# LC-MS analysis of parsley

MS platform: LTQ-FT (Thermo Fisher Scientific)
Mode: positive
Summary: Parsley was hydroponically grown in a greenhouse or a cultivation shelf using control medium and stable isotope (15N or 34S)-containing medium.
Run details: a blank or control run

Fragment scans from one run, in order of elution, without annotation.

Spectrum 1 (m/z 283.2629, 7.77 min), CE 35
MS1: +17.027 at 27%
**weak** 81.0130,82.8874,97.0802,107.0866,111.0238,122.9785,137.0906,139.1095,149.0977,151.0993,154.9619,165.0132,169.1271,177.1463,199.1397,224.9344,227.0164,237.0052,241.9263
**medium** 94.9975,109.0675,120.9939,135.0576,191.1335,241.1365,266.9875
**strong** 247.2552,265.2179

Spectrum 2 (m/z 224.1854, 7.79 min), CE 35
**weak** 178.0774,182.2010
**medium** 207.9599
**strong** 182.8615,207.0407

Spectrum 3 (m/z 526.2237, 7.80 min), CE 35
**medium** 484.7287
**strong** 406.9904,413.9710,467.0739,479.8123,497.1248,501.2364,507.8395,509.2248

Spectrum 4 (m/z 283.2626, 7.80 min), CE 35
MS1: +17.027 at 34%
**weak** 80.9476,97.0982,106.9438,110.9565,120.9635,123.1480,136.9698,163.0555,165.1429,169.0222,177.0796,183.1425,185.1943,213.1721,225.1667,241.9375,266.0286,267.0693
**medium** 94.8742,109.0618,135.1108,149.0609,150.9489,237.1704,241.1353
**strong** 247.1850,265.1313

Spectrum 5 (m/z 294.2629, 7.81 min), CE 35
**weak** 252.9752,275.9722
**strong** 248.9905

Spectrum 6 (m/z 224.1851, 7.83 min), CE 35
**weak** 177.9772,200.8057
**medium** 208.1677
**strong** 182.9410,207.1126

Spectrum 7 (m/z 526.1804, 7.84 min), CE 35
**medium** 274.1393,284.1833,413.8624,446.0609,480.0182,484.9911,501.7332,510.7502,512.5146
**strong** 466.8297,483.2198,507.9807

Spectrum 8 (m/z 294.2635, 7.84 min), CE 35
**weak** 252.9131
**strong** 249.0230

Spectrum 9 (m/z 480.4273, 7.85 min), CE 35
**medium** 306.1353,416.7105,434.8820,435.7416,445.0440
**strong** 421.9135,433.7012,444.2523,460.7211,462.8764

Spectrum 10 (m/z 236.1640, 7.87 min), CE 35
**weak** 221.1167
**medium** 151.0803
**strong** 166.0120

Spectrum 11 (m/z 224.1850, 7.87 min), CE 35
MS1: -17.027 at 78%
**weak** 178.0193,182.0989,206.2178
**medium** 208.1428
**strong** 182.8731,207.1198

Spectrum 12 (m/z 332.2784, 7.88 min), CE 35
**weak** 121.0386,140.8769,175.9518,211.0050,226.1841,252.1497,254.9138,291.7301
**medium** 139.8603,219.7545,253.3120,253.9803,268.7799,272.2131,272.8909,286.2144,287.1073,297.0848,318.0388
**strong** 290.8657,313.7306

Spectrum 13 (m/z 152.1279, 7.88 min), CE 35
**weak** 106.9184,109.0341,109.9028,110.9613
**medium** 134.1296
**strong** 135.0426

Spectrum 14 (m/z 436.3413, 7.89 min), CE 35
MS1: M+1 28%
**weak** 149.0260,293.2032,319.7279,392.6894,395.8583,419.0661
**medium** 391.0503
**strong** 392.0083

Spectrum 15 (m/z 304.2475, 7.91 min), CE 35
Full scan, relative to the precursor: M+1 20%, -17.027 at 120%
**weak** 258.2198,258.9936,263.8530,275.8689,280.6921
**medium** 199.0578,285.8389
**strong** 262.9811,286.7682

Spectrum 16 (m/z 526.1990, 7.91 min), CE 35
**medium** 220.9051,396.9641,399.9005,482.4008,503.6845,508.1004
**strong** 484.7457

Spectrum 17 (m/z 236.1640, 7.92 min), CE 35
**weak** 221.2059
**medium** 151.0709
**strong** 166.0162

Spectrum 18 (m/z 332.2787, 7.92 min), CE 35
**weak** 211.9442,253.0296,285.7526,289.1497,311.8045
**medium** 223.2711,254.0361,255.8904,272.9314,296.0757,296.9323,314.9532
**strong** 287.0036,290.7436,313.9370

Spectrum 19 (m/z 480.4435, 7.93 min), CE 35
**medium** 175.9430,178.0757,312.7746,324.0896,389.9312,419.7931,435.5143
**strong** 417.7371,433.9628,434.8433,461.9470,463.2249,464.0869

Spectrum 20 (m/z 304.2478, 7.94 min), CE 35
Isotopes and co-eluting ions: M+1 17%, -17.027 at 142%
**weak** 227.7532,245.0190,258.9208,280.8862
**medium** 199.0629,263.9315,286.0087
**strong** 262.8740,286.8721

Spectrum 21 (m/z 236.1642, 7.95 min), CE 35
**weak** 221.1997
**medium** 151.0742
**strong** 166.0079

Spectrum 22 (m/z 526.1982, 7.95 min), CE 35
**medium** 393.9091,467.2748,490.0714,502.7114
**strong** 445.8497,449.6512,462.9242,480.5658,508.0101,508.8682

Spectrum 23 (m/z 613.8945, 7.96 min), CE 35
**medium** 207.8934
**strong** 251.9149,348.0046,355.7896,357.0843,418.0037,515.2735,568.6097,609.3425

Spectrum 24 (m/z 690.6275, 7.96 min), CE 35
**medium** 432.0820,596.0912
**strong** 610.8204,673.4908

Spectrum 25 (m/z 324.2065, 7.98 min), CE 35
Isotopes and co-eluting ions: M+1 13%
**weak** 212.0992,278.9843
**strong** 268.2339

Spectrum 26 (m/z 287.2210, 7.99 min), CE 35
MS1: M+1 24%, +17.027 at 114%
**medium** 110.8536,119.1118,122.9108,134.9060,147.9772,162.9059,177.1146,187.0863,188.9731,199.0616,201.1584,204.7682,206.8532,213.1394,215.1594,219.0258,223.0667,231.0235,240.9879,247.0220,259.0527,266.7204,280.2227
**strong** 175.0077,225.0011,245.8897,269.2168,270.3002

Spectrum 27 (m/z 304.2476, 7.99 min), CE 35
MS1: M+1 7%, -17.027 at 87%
**weak** 198.9926,263.8919
**medium** 280.8897,286.1622
**strong** 262.9291,286.9078

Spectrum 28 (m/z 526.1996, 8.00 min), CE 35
**medium** 427.1740,479.7868
**strong** 445.8630,453.6650,471.9955,506.0787,508.0617,509.0525

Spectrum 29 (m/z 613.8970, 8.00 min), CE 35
**medium** 484.2978,531.1157
**strong** 358.0848,388.1422,534.8022,570.7499

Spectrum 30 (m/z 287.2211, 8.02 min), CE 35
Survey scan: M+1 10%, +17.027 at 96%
**weak** 223.0532,243.2042,259.2088
**medium** 111.0452,123.0592,133.0346,163.1452,171.1714,177.0968,187.0977,199.1807,203.0076,207.0978,213.1754,221.2578,231.2713,244.3088,246.1847,251.2234,263.1668
**strong** 124.8434,160.8483,174.9446,189.0156,225.0050,241.1116,269.1719,270.1440

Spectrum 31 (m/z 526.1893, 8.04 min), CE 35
**medium** 282.7755,404.0169,466.7332,468.0055
**strong** 479.6955,484.7100,507.7246,509.0750

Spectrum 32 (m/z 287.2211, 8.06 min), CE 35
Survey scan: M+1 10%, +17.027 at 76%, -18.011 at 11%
**weak** 110.9812,118.9166,123.0823,124.8571,176.9930,183.1578,203.2370,206.8456,215.1598,231.0347,240.9541,277.7646
**medium** 94.9056,137.0388,156.0286,160.9270,174.8830,187.0459,191.2211,199.2010,222.9281,228.0539,251.1641,259.2067,270.1686
**strong** 225.0224,245.9083,269.1322

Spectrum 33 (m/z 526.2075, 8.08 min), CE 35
**medium** 388.4562,420.4940,428.0501,438.0923,465.8778,497.5729,508.9982,510.6718
**strong** 281.2588,507.4555

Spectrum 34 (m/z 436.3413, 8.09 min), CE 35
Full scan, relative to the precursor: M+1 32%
**weak** 149.0542
**strong** 390.9054

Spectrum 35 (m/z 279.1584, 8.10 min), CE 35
**weak** 166.8615
**medium** 149.0001,261.1774
**strong** 204.7885

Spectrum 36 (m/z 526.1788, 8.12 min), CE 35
**medium** 445.8212,484.1293,491.2138
**strong** 241.0902,420.2648,428.0748,438.9673,467.5380,484.8065,487.4523,508.2945

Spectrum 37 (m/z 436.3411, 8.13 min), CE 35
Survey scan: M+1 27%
**strong** 390.9262

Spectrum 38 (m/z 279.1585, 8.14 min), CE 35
**weak** 167.0022,232.9128,261.1421
**medium** 149.0020
**strong** 204.8062

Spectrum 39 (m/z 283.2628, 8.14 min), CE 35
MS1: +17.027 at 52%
**weak** 83.0203,96.9653,107.0673,109.0859,111.0220,122.9964,137.0592,151.0498,153.1744,155.0162,165.0607,171.1509,177.1521,191.0215,204.9574,225.1278,237.0195,242.0408,267.0587,268.0326
**medium** 95.0128,121.1081,135.0709,149.0246,241.1459
**strong** 247.1569,265.3007

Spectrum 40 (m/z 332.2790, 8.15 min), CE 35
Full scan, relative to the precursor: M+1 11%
**weak** 125.9644,159.8776,188.8113,213.1264,220.2600,250.9481,252.0089,255.7672,273.0799,292.2010,304.9644
**medium** 229.0224,269.0983,286.6858,297.0697,308.9177
**strong** 285.8076,291.1029,313.9798,315.1082

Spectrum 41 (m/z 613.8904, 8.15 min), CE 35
**medium** 345.0493,356.1990,358.3188,359.1172,501.2736,522.2336,579.1613,579.9725
**strong** 357.2518,597.3121,602.1995

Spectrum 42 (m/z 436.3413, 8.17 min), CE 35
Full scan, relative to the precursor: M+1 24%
**strong** 391.0177

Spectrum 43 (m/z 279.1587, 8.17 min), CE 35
**weak** 167.0179,237.8580,261.2097
**strong** 149.0172,204.8217

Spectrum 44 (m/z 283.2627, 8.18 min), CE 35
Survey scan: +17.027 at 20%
**weak** 111.0253,122.9821,125.0971,151.1332,163.1925,165.0010,191.2135,213.0961,237.1371,241.1900,241.9940,266.9455
**medium** 95.0159,109.0949,121.0733,135.0964,149.1427
**strong** 247.3008,265.2025

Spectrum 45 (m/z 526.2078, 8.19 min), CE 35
**medium** 209.0416,251.7438,328.1185,438.8896,457.8209,463.7003,481.6976,485.9434
**strong** 445.8731,484.7830,507.7891,508.8962

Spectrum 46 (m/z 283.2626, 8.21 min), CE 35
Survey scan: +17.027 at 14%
**weak** 107.0519,111.0389,123.0580,137.0764,151.1812,163.0404,165.1060,169.0240,177.0469,199.0215,213.2197,237.0027,242.0233,268.2133
**medium** 95.0084,108.9703,121.0512,135.0891,149.1527,266.9795
**strong** 265.1892

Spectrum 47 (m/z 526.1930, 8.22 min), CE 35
**medium** 403.0227,428.2338
**strong** 458.9133,466.7241,479.9945,484.4599

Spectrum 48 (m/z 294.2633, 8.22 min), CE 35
**weak** 276.0498
**medium** 252.8961
**strong** 249.0406

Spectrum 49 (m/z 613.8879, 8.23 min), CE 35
**medium** 525.9974,537.5681,553.8975,572.8599,589.9797
**strong** 299.1911,555.0029,595.1338,596.1799,598.7973

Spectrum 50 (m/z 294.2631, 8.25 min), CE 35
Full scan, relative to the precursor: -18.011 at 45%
**weak** 172.9226,252.9573,275.9231
**strong** 249.0416

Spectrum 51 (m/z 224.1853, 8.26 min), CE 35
**weak** 177.8677
**medium** 208.0782
**strong** 182.9392,207.1077
